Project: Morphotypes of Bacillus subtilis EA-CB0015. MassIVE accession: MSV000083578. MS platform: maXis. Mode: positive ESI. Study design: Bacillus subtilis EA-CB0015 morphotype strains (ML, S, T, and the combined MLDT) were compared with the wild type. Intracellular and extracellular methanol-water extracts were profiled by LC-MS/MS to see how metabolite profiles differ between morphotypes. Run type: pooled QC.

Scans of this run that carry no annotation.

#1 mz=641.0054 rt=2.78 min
#Mass;intensity [%]
602.0228;100
640.9998;19
603.0317;14
517.9907;8
333.1394;8
330.9369;7
528.9072;7
541.9790;7
582.0055;7
120.0843;7
620.9700;6
491.9302;6
244.8825;6
332.8891;5
400.8753;5
638.2795;5
212.9685;5

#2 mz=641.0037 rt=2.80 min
#Mass;intensity [%]
602.0235;100
603.0234;26
582.0191;16
641.0049;12
601.9305;7
637.9783;7
539.9998;7
479.4530;7
473.2723;6
280.0970;6
520.5967;5
215.0320;5
389.0260;5
394.8454;5
165.0410;4
621.0980;4
279.0942;4
582.9791;4

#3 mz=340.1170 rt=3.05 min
#Mass;intensity [%]
282.0755;100
283.0782;29
182.0591;29
340.1128;27
210.0555;26
254.0437;18
255.0502;9
183.0604;8
211.0534;8
284.0844;6
173.0402;6
331.2132;5
186.0520;5
222.9442;5
323.2276;5
324.1177;5
166.0587;5
246.0628;5

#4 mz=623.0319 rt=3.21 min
#Mass;intensity [%]
540.0057;100
623.0316;87
477.9894;41
558.0168;34
393.9697;27
475.9918;24
455.9857;21
415.9706;16
413.9763;15
541.0097;14
331.9525;14
351.9599;10
457.9832;6
289.9430;6
478.9814;5
353.9541;5
287.9478;5
269.9386;5

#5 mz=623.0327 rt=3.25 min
#Mass;intensity [%]
540.0059;100
623.0325;84
477.9886;42
558.0173;34
393.9695;27
475.9929;23
455.9857;20
415.9724;15
413.9764;15
331.9534;13
541.0090;12
351.9585;9
289.9445;7
457.9842;6
269.9359;5
353.9542;5
287.9469;5
290.9260;5

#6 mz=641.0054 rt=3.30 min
#Mass;intensity [%]
602.0221;100
641.0140;21
540.0018;14
603.0211;13
455.9974;13
637.9746;11
621.9849;8
175.0682;8
476.8286;8
582.0155;8
392.8716;7
602.9653;7
518.0101;7
604.0344;7
473.9260;6
410.2788;6
334.8983;5

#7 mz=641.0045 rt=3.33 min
#Mass;intensity [%]
602.0214;100
603.0156;25
540.0212;9
456.9563;7
517.9966;7
217.0392;6
582.0244;6
287.9481;6
209.1034;6
513.0402;6
356.9764;6
190.0444;5
543.9131;5
339.2206;5
435.9464;5
546.8561;5
270.0106;5
308.9512;5

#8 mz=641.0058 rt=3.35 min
#Mass;intensity [%]
602.0261;100
603.0266;18
582.0186;13
518.0071;10
540.0075;9
641.0139;8
617.9835;6
308.9835;6
341.0997;5
619.9649;5
542.0027;5
514.4357;5
561.9995;5
604.0444;5
601.9185;5
617.9540;5
254.0423;4
442.2582;4

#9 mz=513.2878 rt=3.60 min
#Mass;intensity [%]
245.1179;100
342.1774;62
455.2634;51
171.1483;40
227.1051;24
246.1157;23
427.2678;21
120.0778;19
456.2674;18
217.1324;16
472.2961;16
199.1434;16
375.2305;13
196.1177;12
209.0917;11
126.0576;11
355.1545;11
486.2577;10

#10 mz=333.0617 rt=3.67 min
#Mass;intensity [%]
333.0611;100
108.0443;16
156.0769;16
331.2043;13
311.0854;12
218.0290;11
306.0583;10
324.0759;10
110.0650;10
230.0468;9
214.0820;7
254.0022;7
177.0439;7
227.0360;7
127.0550;7
185.0677;6
310.0533;6
141.0542;6

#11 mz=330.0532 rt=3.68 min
#Mass;intensity [%]
311.0803;100
156.0755;70
156.0119;63
245.1068;46
218.0253;32
127.0508;30
108.0468;24
230.0387;23
289.0645;18
246.1171;17
154.0586;13
312.0785;13
248.0496;12
232.0928;11
258.0427;11
229.9825;11
193.0345;10
157.0141;9

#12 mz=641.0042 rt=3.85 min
#Mass;intensity [%]
602.0218;100
604.0527;15
201.0004;15
291.1609;13
334.0585;11
456.0135;11
603.0258;10
547.1060;10
637.9612;10
316.8497;9
227.9893;9
518.0081;9
519.0021;9
381.0238;9
402.0769;8
393.9744;8

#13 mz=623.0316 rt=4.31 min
#Mass;intensity [%]
540.0057;100
623.0313;96
477.9881;40
558.0164;31
475.9918;24
393.9694;23
455.9863;21
413.9757;15
415.9716;13
541.0107;13
331.9517;10
351.9580;9
457.9853;6
289.9423;5
559.0164;5
478.9899;5
291.9389;5
269.9350;4

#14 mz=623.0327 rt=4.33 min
#Mass;intensity [%]
540.0054;100
623.0316;93
477.9890;40
558.0158;34
393.9688;23
475.9942;22
455.9861;21
413.9763;17
415.9721;15
541.0065;12
331.9530;11
351.9574;8
353.9536;6
289.9419;6
457.9846;5
559.0177;5
291.9407;5
290.9264;5

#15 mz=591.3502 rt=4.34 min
#Mass;intensity [%]
278.1897;100
233.1297;19
279.1945;17
191.0811;5
278.1243;5
105.0688;4
234.1363;4
218.1139;4

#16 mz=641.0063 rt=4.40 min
#Mass;intensity [%]
602.0203;100
603.0302;20
540.0063;17
602.9686;12
582.0070;11
535.7207;10
339.0353;9
604.0145;8
637.9670;8
542.0062;8
129.1012;7
601.9085;7
240.9489;7
327.0714;7
571.9467;7
457.9263;7
392.8718;6
394.9670;6

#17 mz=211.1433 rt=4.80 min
#Mass;intensity [%]
184.1106;100
98.0657;8
185.1154;8
168.0793;6
184.0699;6
211.1456;6
130.0693;5
170.9234;5
182.0949;5
156.0846;5
125.9394;5
114.0932;4
169.0961;4

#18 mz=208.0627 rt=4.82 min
#Mass;intensity [%]
184.1129;100
153.0704;13
128.0643;13
153.1427;11
179.1264;11
149.0923;10
189.0298;10
152.0206;9
150.0662;9
190.0926;9
206.1976;8
188.9951;8
131.0880;8
186.0292;8

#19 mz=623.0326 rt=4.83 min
#Mass;intensity [%]
623.0323;100
540.0060;90
477.9890;36
558.0164;31
322.1049;25
393.9700;24
455.9849;20
475.9931;20
415.9701;13
413.9764;13
541.0082;10
331.9534;9
351.9603;8
457.9847;6
289.9445;6
323.1053;6
290.9263;4
329.9596;4

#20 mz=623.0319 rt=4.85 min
#Mass;intensity [%]
540.0055;100
623.0325;95
477.9897;48
558.0164;35
393.9707;27
475.9939;24
455.9879;24
415.9729;16
413.9755;15
541.0092;15
331.9526;14
351.9598;9
289.9429;9
457.9822;7
373.9640;6
559.0201;5
353.9554;5
478.9846;5

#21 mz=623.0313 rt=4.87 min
#Mass;intensity [%]
540.0057;100
623.0323;80
477.9911;37
558.0177;30
475.9940;24
393.9697;21
455.9871;19
413.9761;15
415.9720;13
331.9540;13
541.0090;11
351.9596;8
457.9842;6
353.9554;6
395.9671;5
373.9617;5
289.9420;5
291.9403;5

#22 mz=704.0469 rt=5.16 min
#Mass;intensity [%]
336.1195;100
406.0734;41
337.1239;20
424.0802;16
426.0814;15
644.0087;13
407.0760;12
388.0638;11
701.1917;10
409.0724;7
408.0605;7
378.0707;7
268.0900;6
431.0845;6
643.9628;5
702.1888;5
269.1078;5
416.0934;5

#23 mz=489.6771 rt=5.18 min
#Mass;intensity [%]
342.1166;100
333.1112;63
328.1010;32
489.6771;15
319.0956;14
314.0856;11
343.1188;10
268.0961;10
334.1126;6

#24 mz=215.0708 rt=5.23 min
#Mass;intensity [%]
212.1067;100
184.1119;62
188.1103;47
162.0909;46
213.1125;33
198.1823;27
103.0087;25
190.1239;20
172.0958;19
153.0295;15
108.9151;14
190.9662;14
185.1074;14
149.9377;13
144.0871;13
97.9909;13
186.0554;13
212.0572;12

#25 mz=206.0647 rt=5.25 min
#Mass;intensity [%]
184.1119;100
149.0598;38
102.9857;34
148.0847;33
128.0629;31
165.1166;29

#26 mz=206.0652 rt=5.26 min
#Mass;intensity [%]
184.1159;100
95.0687;66
124.1133;40
191.0634;40
203.0470;39
162.0066;34
158.0930;33
139.0255;31

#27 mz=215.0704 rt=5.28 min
#Mass;intensity [%]
212.1055;100
184.1178;54
97.9942;38
103.0044;26
122.0800;26
149.0766;22
183.0925;22
161.1035;21
111.0465;21
151.9791;21
189.0837;21
121.0148;20
134.0090;20
129.9794;19
113.9681;19
149.9883;19
172.1700;19
188.0699;19

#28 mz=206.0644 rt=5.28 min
#Mass;intensity [%]
174.0671;100
184.0789;88
174.9855;85
132.9901;83
186.0812;74

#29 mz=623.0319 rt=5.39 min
#Mass;intensity [%]
540.0063;100
623.0338;82
477.9902;43
558.0174;35
393.9709;27
475.9925;23
455.9884;22
413.9772;18
415.9733;15
331.9540;13
541.0094;11
351.9590;8
289.9431;7
269.9386;6
457.9833;6
333.9501;5
290.9270;5
287.9474;5

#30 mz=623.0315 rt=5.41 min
#Mass;intensity [%]
540.0059;100
623.0327;84
477.9889;39
558.0179;30
393.9694;24
475.9923;23
455.9876;20
415.9720;15
413.9756;14
331.9531;13
541.0096;10
351.9595;10
457.9836;8
289.9429;8
287.9472;6
353.9530;6
373.9626;5
290.9267;5

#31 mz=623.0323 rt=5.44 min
#Mass;intensity [%]
540.0059;100
623.0328;90
477.9895;41
558.0158;35
475.9931;29
393.9702;22
455.9863;21
413.9750;16
331.9529;13
415.9740;13
541.0074;11
289.9446;8
351.9596;8
457.9821;7
353.9557;7
287.9471;6
333.9506;5
478.9928;5

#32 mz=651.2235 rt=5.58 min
#Mass;intensity [%]
337.1052;100
336.1182;53
338.1064;18

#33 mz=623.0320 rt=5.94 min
#Mass;intensity [%]
540.0051;100
623.0320;94
477.9889;43
558.0161;35
393.9707;26
475.9929;24
455.9870;18
413.9762;18
415.9746;14
331.9542;13
541.0079;12
351.9608;11
289.9452;9
457.9822;7
287.9464;6
353.9528;6
290.9240;5
478.9866;4

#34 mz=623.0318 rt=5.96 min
#Mass;intensity [%]
540.0056;100
623.0305;76
477.9872;38
558.0179;29
455.9878;25
475.9922;24
393.9700;22
415.9711;14
331.9521;14
413.9766;14
541.0085;11
289.9430;9
351.9602;7
457.9839;5
290.9265;5
269.9340;5
395.9629;5
125.9923;5

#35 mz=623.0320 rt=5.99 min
#Mass;intensity [%]
540.0058;100
623.0339;85
477.9890;45
558.0165;32
475.9933;27
393.9692;25
455.9858;23
415.9721;17
413.9737;16
541.0108;13
331.9529;13
289.9431;9
351.9595;8
353.9542;8
287.9454;7
395.9654;6
269.9352;6
457.9817;6

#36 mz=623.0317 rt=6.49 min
#Mass;intensity [%]
540.0056;100
623.0320;80
477.9894;42
558.0189;36
475.9922;27
393.9701;26
455.9876;20
415.9734;17
413.9755;16
541.0090;12
331.9512;12
351.9597;10
457.9809;7
289.9432;7
125.9925;5
290.9271;5
329.9555;5
373.9614;5

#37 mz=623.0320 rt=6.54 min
#Mass;intensity [%]
540.0053;100
623.0317;77
477.9890;46
558.0146;32
393.9691;28
475.9928;26
455.9871;21
415.9702;17
413.9763;14
331.9524;13
541.0084;13
351.9575;10
289.9430;8
457.9843;8
478.9926;6
290.9249;6
353.9529;5
287.9489;5

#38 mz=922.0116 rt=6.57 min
#Mass;intensity [%]
922.0108;100
301.1377;12
565.0027;6
255.9536;5
303.2312;5
403.0034;5
319.9801;5
789.8852;5
555.0673;4
209.0793;4
370.1160;4

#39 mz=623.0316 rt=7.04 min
#Mass;intensity [%]
540.0062;100
623.0322;79
477.9899;38
558.0161;33
393.9703;26
475.9931;22
455.9879;21
331.9567;15
413.9758;14
415.9735;12
541.0082;12
289.9435;8
351.9592;8
457.9813;6
373.9625;6
291.9363;6
353.9548;6
290.9269;5

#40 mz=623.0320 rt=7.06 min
#Mass;intensity [%]
540.0066;100
623.0317;82
477.9905;45
558.0171;29
475.9931;24
393.9672;24
455.9868;20
415.9722;17
413.9753;15
331.9532;15
541.0063;14
289.9426;10
351.9588;9
457.9814;7
290.9272;6
329.9573;5
333.9492;5
395.9637;5

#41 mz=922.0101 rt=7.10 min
#Mass;intensity [%]
922.0120;100
181.0893;10
219.0988;7
479.8672;7
221.0880;6
311.0481;6
745.0601;6
677.9821;6
401.2538;6
722.3706;6
294.1075;6
363.2585;5
214.9106;5
647.1876;5

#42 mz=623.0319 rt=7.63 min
#Mass;intensity [%]
540.0067;100
623.0300;88
477.9881;35
558.0155;32
475.9900;25
393.9701;22
455.9860;19
415.9701;15
331.9515;14
413.9750;14
541.0083;13
351.9579;10
353.9547;9
291.9371;7
289.9406;7
311.9449;5
287.9446;5
329.9567;5

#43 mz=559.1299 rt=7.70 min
#Mass;intensity [%]
559.1317;100
300.0588;21
227.0444;15
226.0432;13
279.1268;10
223.0666;10
224.0647;10
357.0739;9
301.0621;9
343.0172;8
285.0154;7
375.2039;7
297.8313;7
184.8643;6
225.0440;6
107.9641;6
138.9769;5
207.0346;5

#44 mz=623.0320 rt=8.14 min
#Mass;intensity [%]
540.0057;100
623.0333;72
477.9877;39
393.9699;27
558.0161;26
475.9917;22
455.9880;21
331.9550;14
413.9776;14
415.9736;13
541.0094;10
457.9847;8
351.9613;8
291.9377;7
269.9316;7
290.9260;6
289.9443;6
353.9557;6

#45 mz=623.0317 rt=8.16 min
#Mass;intensity [%]
540.0052;100
623.0317;94
477.9898;41
558.0179;36
393.9707;31
475.9939;27
455.9858;24
415.9727;20
413.9735;14
331.9525;14
541.0070;12
351.9612;11
289.9429;11
457.9821;9
353.9553;7
269.9376;6
290.9272;6
291.9388;5

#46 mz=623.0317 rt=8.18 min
#Mass;intensity [%]
540.0067;100
623.0315;75
477.9885;34
558.0162;32
475.9932;28
393.9706;21
455.9875;21
413.9756;19
331.9558;14
415.9713;13
541.0124;10
289.9417;9
351.9567;7
457.9816;6
478.9877;5
349.9616;5
353.9543;5
287.9468;5

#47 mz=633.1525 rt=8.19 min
#Mass;intensity [%]
633.1506;100
357.0682;20
285.0054;11
301.0648;8
355.0664;7
356.0627;7
225.0624;7
287.0117;7
358.0606;6
225.0374;6
327.1436;6
300.0633;5
359.0626;5
372.1092;5
299.0844;5
282.0573;5
299.0581;5
361.0255;5

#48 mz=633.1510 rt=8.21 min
#Mass;intensity [%]
633.1484;100
299.0586;12
301.0597;11
225.0421;10
285.0081;8
357.0676;8
356.0760;8
223.0635;8
287.0154;7
286.0063;6
361.0287;6
358.0624;6
300.0615;6
167.0552;6
225.0641;5
224.0583;4
226.0505;4
360.0258;4

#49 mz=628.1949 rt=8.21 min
#Mass;intensity [%]
299.0627;100
355.0680;90
285.0084;79
223.0627;78
225.0420;62
356.0670;38
359.0305;37
167.0577;27
287.0104;25
373.0898;20
357.0664;20
300.0684;18
371.0995;17
224.0660;15
360.0247;14
281.0481;13
267.0007;11
430.0942;11

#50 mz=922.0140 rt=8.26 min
#Mass;intensity [%]
922.0155;100
789.9850;10
753.4790;7
194.1155;5
323.0112;5
364.1722;5
509.2675;5
593.2486;5
206.0871;5
361.0149;5
371.1706;5
97.1078;5
657.2108;4
283.0954;4
261.1856;4
277.1348;4
379.3755;4

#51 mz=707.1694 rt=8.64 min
#Mass;intensity [%]
707.1673;100
360.0273;8
225.0493;8
301.0618;8
300.0613;8
356.0683;7
357.0668;7
537.4880;7
223.0619;6
355.0650;6
299.0589;5
361.0241;5
224.0671;4
286.0051;4
358.0620;4
359.0363;4
285.0122;4
168.0556;3

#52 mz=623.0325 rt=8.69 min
#Mass;intensity [%]
540.0055;100
623.0311;80
477.9894;38
558.0170;31
475.9924;27
393.9698;23
455.9872;21
415.9709;15
413.9742;14
541.0083;13
331.9511;13
351.9610;9
289.9452;8
457.9838;7
353.9534;6
287.9471;6
395.9667;6
311.9465;6

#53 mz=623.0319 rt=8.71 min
#Mass;intensity [%]
540.0071;100
623.0306;79
477.9885;38
558.0178;33
393.9694;27
475.9933;25
455.9858;16
415.9725;13
413.9763;13
331.9536;12
541.0059;10
289.9421;9
457.9844;8
351.9607;7
353.9530;6
478.9851;5
291.9362;5
329.9543;5

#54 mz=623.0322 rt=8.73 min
#Mass;intensity [%]
540.0061;100
623.0323;85
477.9889;43
558.0172;35
475.9937;29
393.9696;25
455.9866;19
415.9731;14
413.9772;14
351.9597;13
331.9553;11
541.0093;11
289.9417;7
291.9363;6
329.9554;6
290.9280;6
333.9495;6
311.9440;6

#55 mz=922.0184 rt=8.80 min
#Mass;intensity [%]
922.0205;100
753.4525;9
753.4962;8
107.9723;7
123.0436;7
195.1107;6
525.4651;6
284.8079;6
327.1467;5
189.0401;5
287.8400;5
789.9766;5
207.1005;5
409.2719;5
193.0838;5
140.0553;5
181.0695;5
247.1585;5

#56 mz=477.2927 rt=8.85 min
#Mass;intensity [%]
253.0424;100
309.1043;52
365.1640;17
147.1153;13
254.0476;10
310.1092;8
327.1093;7
366.1693;7
271.0549;6

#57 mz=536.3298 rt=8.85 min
#Mass;intensity [%]
309.1032;100
365.1658;96
253.0417;85
310.1081;19
282.2779;13
254.0437;12
366.1708;10
327.1066;7
421.2289;7
271.0529;6
422.2267;4
383.1764;4
147.1150;4

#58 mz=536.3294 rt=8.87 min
#Mass;intensity [%]
253.0432;100
309.1042;95
365.1657;90
366.1724;22
282.2775;21
310.1082;14
254.0441;11
421.2286;10
147.1181;6
177.0091;5
271.0504;5
499.2787;5
327.1174;4

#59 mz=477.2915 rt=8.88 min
#Mass;intensity [%]
253.0418;100
309.1049;48
365.1689;12
254.0436;11
147.1170;6
177.0094;5
307.1073;5
366.1696;5
271.0548;5
310.1116;5

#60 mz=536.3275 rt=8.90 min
#Mass;intensity [%]
309.1035;100
253.0436;86
365.1679;78
282.2752;71
310.0983;19
421.2327;18
366.1739;18
499.2725;16
254.0414;15
281.2969;14
299.2957;12
282.2460;12
177.0105;10
283.2762;9
252.9840;8
327.1177;8
383.1624;8
193.0792;8

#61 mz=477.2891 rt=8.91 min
#Mass;intensity [%]
253.0432;100
309.1053;37
271.0547;17
225.0774;16
310.1094;9
262.8266;9
147.1189;8
365.1710;8
135.0800;8
462.3525;7
279.1393;7
415.3046;7
437.0252;7
254.0582;6
151.0579;6
309.1616;6
105.0739;6
291.1184;6

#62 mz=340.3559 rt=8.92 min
#Mass;intensity [%]
340.3542;100
144.1373;11
114.0927;10
121.1040;8
228.2258;7
281.0851;6
96.0806;6
107.0891;6
111.0770;6
100.0809;5
149.1322;5
300.1020;5
310.2938;5
257.2648;5
177.1558;5
109.1012;5
181.0822;5
135.1121;5

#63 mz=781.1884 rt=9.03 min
#Mass;intensity [%]
781.1871;100
356.0695;25
355.0683;19
301.0598;16
357.0682;15
299.0600;15
285.0113;11
223.0628;10
300.0593;9
431.0869;9
359.0241;8
167.0546;8
360.0308;7
361.0248;7
287.0062;7
373.0972;6
358.0739;6
225.0414;6

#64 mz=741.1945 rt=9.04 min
#Mass;intensity [%]
299.0637;100
167.0564;48
359.0280;37
300.0621;31
239.0955;26
240.0952;22
225.0433;21
415.0413;20
281.0504;16
149.0420;15
341.0173;15
301.0554;14
344.9796;13
285.0103;9
355.0721;9
227.0294;7
283.0517;7
360.0249;7

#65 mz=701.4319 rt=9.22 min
#Mass;intensity [%]
701.4366;100
367.1479;15
355.0731;9
390.0718;8
282.8182;7
249.1403;6
439.3141;6
237.1021;6
429.0851;6
183.1017;6
200.0524;6
357.1669;6
141.0693;6
431.1594;6
698.5085;6
221.0899;6
223.0090;6
247.1264;6

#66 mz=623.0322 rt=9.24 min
#Mass;intensity [%]
540.0057;100
623.0308;74
477.9869;34
558.0168;31
475.9925;26
393.9706;23
455.9883;21
415.9718;18
413.9765;17
331.9513;14
541.0084;10
351.9585;9
289.9418;8
269.9393;7
333.9515;6
329.9557;6
457.9874;6
287.9483;5

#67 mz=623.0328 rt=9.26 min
#Mass;intensity [%]
540.0048;100
623.0320;83
477.9898;40
558.0197;38
475.9905;25
393.9709;24
455.9872;21
415.9719;18
331.9534;14
413.9705;12
541.0104;12
289.9446;7
333.9480;7
287.9482;6
351.9579;6
204.9715;6
373.9632;6
125.9924;6

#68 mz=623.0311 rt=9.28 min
#Mass;intensity [%]
540.0041;100
623.0320;78
477.9885;45
558.0146;34
475.9934;22
455.9871;21
393.9674;19
413.9780;18
331.9524;17
415.9705;16
541.0065;10
351.9615;10
289.9471;9
457.9800;8
290.9291;6
291.9427;6
248.9807;5
352.9407;5

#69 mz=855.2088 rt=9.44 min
#Mass;intensity [%]
855.2075;100
357.0654;33
355.0682;33
299.0588;32
356.0703;31
223.0618;17
359.0281;16
301.0648;16
300.0664;15
360.0303;15
285.0094;14
361.0262;14
372.0973;13
287.0078;12
167.0576;10
286.0104;10
373.0999;10
225.0405;9

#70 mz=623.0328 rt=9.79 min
#Mass;intensity [%]
540.0051;100
623.0345;88
477.9924;57
558.0155;48
393.9724;27
475.9936;27
455.9865;26
415.9711;25
413.9709;21
331.9554;19
333.9491;11
289.9442;11
559.0161;10
351.9602;9
541.0117;9
478.9845;8
291.9330;8
457.9814;8

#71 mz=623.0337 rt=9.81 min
#Mass;intensity [%]
540.0062;100
623.0328;74
558.0152;38
477.9868;35
393.9738;26
331.9547;23
455.9854;21
475.9918;21
413.9784;17
415.9715;16
289.9421;15
351.9586;11
541.0153;11
290.9261;10
559.0181;10
125.9918;9
353.9512;8
287.9502;7

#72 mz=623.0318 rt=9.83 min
#Mass;intensity [%]
540.0068;100
623.0311;83
558.0181;47
477.9904;44
475.9924;31
393.9698;26
415.9759;21
413.9715;21
455.9862;16
331.9511;15
329.9560;14
541.0084;14
351.9614;13
289.9462;10
395.9683;9
371.9672;8
456.9940;7
309.9508;7

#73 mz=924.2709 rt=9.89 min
#Mass;intensity [%]
355.0697;100
359.0281;44
299.0617;42
371.1013;40
356.0695;40
429.0889;29
223.0623;27
360.0272;27
285.0097;25
372.1043;19
430.0819;16
446.1176;15
225.0434;12
361.0237;12
281.0477;11
373.0958;11
355.0192;10
300.0608;10

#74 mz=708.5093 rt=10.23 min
#Mass;intensity [%]
551.3263;100
607.3955;71
495.2686;63
496.2683;39
663.4611;36
552.3340;30
608.3938;24
664.4598;18
665.4674;16
439.2049;13
553.3303;11
109.0257;9
497.2622;7
440.2035;7
465.2790;7
363.1649;6
249.1083;6
568.9922;6
